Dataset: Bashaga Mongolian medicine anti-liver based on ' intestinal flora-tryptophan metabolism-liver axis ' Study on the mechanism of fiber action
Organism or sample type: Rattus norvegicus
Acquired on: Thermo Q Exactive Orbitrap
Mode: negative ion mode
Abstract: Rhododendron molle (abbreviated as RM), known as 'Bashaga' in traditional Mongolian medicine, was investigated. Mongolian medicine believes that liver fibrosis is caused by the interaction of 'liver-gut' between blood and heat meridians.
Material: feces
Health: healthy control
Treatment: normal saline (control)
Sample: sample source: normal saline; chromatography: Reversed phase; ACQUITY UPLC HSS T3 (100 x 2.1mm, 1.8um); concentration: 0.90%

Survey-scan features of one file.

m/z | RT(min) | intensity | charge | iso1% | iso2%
503.3380 | 7.19 | 8.3e4 | - | - | -
325.8538 | 7.19 | 5.7e4 | - | - | -
389.2367 | 7.19 | 5.3e4 | - | - | -
217.8772 | 7.19 | 4.6e4 | - | - | -
633.4004 | 7.19 | 4.6e4 | - | - | -
340.2031 | 7.19 | 4.5e4 | - | - | -
214.8905 | 7.19 | 3.9e4 | - | - | -
411.8808 | 7.19 | 3.1e4 | - | - | -
197.8891 | 7.23 | 3.6e5 | - | - | -
277.1445 | 7.23 | 3.5e5 | - | - | -
187.9411 | 7.23 | 1.5e5 | - | - | -
291.1602 | 7.23 | 1.2e5 | - | - | -
362.8755 | 7.23 | 1.1e5 | - | - | -
190.8579 | 7.23 | 4.8e4 | - | - | -
492.7709 | 7.23 | 4.6e4 | - | - | -
245.9031 | 7.23 | 4.4e4 | - | - | -
374.2445 | 7.23 | 3.8e4 | - | - | -
404.8462 | 7.23 | 3.6e4 | - | - | -
278.8532 | 7.23 | 3.5e4 | - | - | -
180.9181 | 7.26 | 4.0e5 | - | - | -
699.3803 | 7.26 | 2.6e5 | 1 | 48 | -
588.2535 | 7.26 | 2.1e5 | - | - | -
178.9150 | 7.26 | 1.6e5 | - | - | -
396.0923 | 7.26 | 1.5e5 | - | - | -
182.8959 | 7.26 | 8.0e4 | - | - | -
248.9215 | 7.26 | 7.1e4 | - | - | -
535.3639 | 7.26 | 6.8e4 | - | - | -
146.9344 | 7.26 | 2.6e4 | - | - | -
569.1929 | 7.30 | 3.9e5 | - | - | -
255.2322 | 7.30 | 3.4e5 | - | - | -
698.1326 | 7.30 | 3.1e5 | - | - | -
620.1903 | 7.30 | 2.9e5 | - | - | -
595.1848 | 7.30 | 2.8e5 | - | - | -
550.2081 | 7.30 | 2.7e5 | - | - | -
502.2938 | 7.30 | 2.3e5 | 1 | 30 | -
637.1810 | 7.30 | 1.9e5 | - | - | -
510.2376 | 7.30 | 1.9e5 | - | - | -
598.2076 | 7.30 | 1.9e5 | - | - | -
542.1739 | 7.30 | 1.8e5 | - | - | -
477.3583 | 7.30 | 1.4e5 | - | - | -
582.2358 | 7.30 | 1.1e5 | - | - | -
491.3381 | 7.30 | 9.6e4 | - | - | -
715.1229 | 7.30 | 9.3e4 | - | - | -
356.0469 | 7.30 | 6.6e4 | - | - | -
622.2333 | 7.30 | 6.1e4 | - | - | -
705.4334 | 7.30 | 6.1e4 | - | - | -
431.3164 | 7.30 | 5.7e4 | - | - | -
540.3043 | 7.30 | 3.5e4 | - | - | -
251.2013 | 7.30 | 2.9e4 | - | - | -
359.2233 | 7.30 | 2.5e4 | - | - | -
177.0913 | 7.30 | 2.1e4 | - | - | -
564.3327 | 7.34 | 2.9e5 | - | - | -
452.3049 | 7.34 | 1.8e5 | - | - | -
475.3066 | 7.34 | 1.3e5 | - | - | -
598.3358 | 7.34 | 1.2e5 | - | - | -
333.2047 | 7.34 | 1.1e5 | - | - | -
573.3790 | 7.34 | 1.1e5 | - | - | -
199.8861 | 7.34 | 1.0e5 | - | - | -
495.2785 | 7.34 | 9.1e4 | - | - | -
334.8635 | 7.34 | 7.7e4 | - | - | -
411.1471 | 7.34 | 7.5e4 | - | - | -
436.0876 | 7.34 | 7.1e4 | - | - | -
417.2640 | 7.34 | 1.9e4 | - | - | -
279.2328 | 7.37 | 3.9e5 | - | - | -
323.2227 | 7.37 | 3.2e5 | 1 | 22 | -
176.8361 | 7.37 | 1.8e5 | - | - | -
598.3005 | 7.37 | 1.3e5 | - | - | -
455.2417 | 7.37 | 9.1e4 | - | - | -
577.3959 | 7.37 | 8.3e4 | - | - | -
453.3222 | 7.37 | 7.6e4 | - | - | -
326.8300 | 7.37 | 6.1e4 | - | - | -
448.2829 | 7.37 | 5.9e4 | - | - | -
349.8671 | 7.37 | 5.6e4 | - | - | -
147.9380 | 7.37 | 5.6e4 | - | - | -
191.1071 | 7.37 | 4.5e4 | - | - | -
263.8664 | 7.37 | 4.4e4 | - | - | -
425.2910 | 7.37 | 3.8e4 | - | - | -
158.8457 | 7.37 | 3.6e4 | - | - | -
189.8646 | 7.37 | 3.6e4 | - | - | -
163.0027 | 7.37 | 2.0e4 | - | - | -
224.8265 | 7.41 | 4.7e5 | - | - | -
663.4112 | 7.41 | 2.5e5 | - | - | -
257.8191 | 7.41 | 2.3e5 | - | - | -
567.2026 | 7.41 | 2.0e5 | 1 | 35 | -
535.2654 | 7.41 | 1.5e5 | 1 | 33 | -
259.8162 | 7.41 | 6.8e4 | - | - | -
180.8302 | 7.41 | 5.4e4 | - | - | -
569.4053 | 7.41 | 4.8e4 | - | - | -
445.3328 | 7.41 | 4.4e4 | - | - | -
381.9601 | 7.41 | 3.5e4 | - | - | -
441.1932 | 7.41 | 3.5e4 | - | - | -
480.3101 | 7.44 | 2.6e5 | - | - | -
608.3181 | 7.44 | 2.4e5 | - | - | -
530.3019 | 7.44 | 1.9e5 | - | - | -
612.2612 | 7.44 | 1.4e5 | - | - | -
441.2673 | 7.44 | 5.5e4 | - | - | -
165.8431 | 7.44 | 4.4e4 | - | - | -
227.8941 | 7.44 | 4.1e4 | - | - | -
315.2543 | 7.48 | 5.2e4 | - | - | -
185.9254 | 7.48 | 4.1e4 | - | - | -
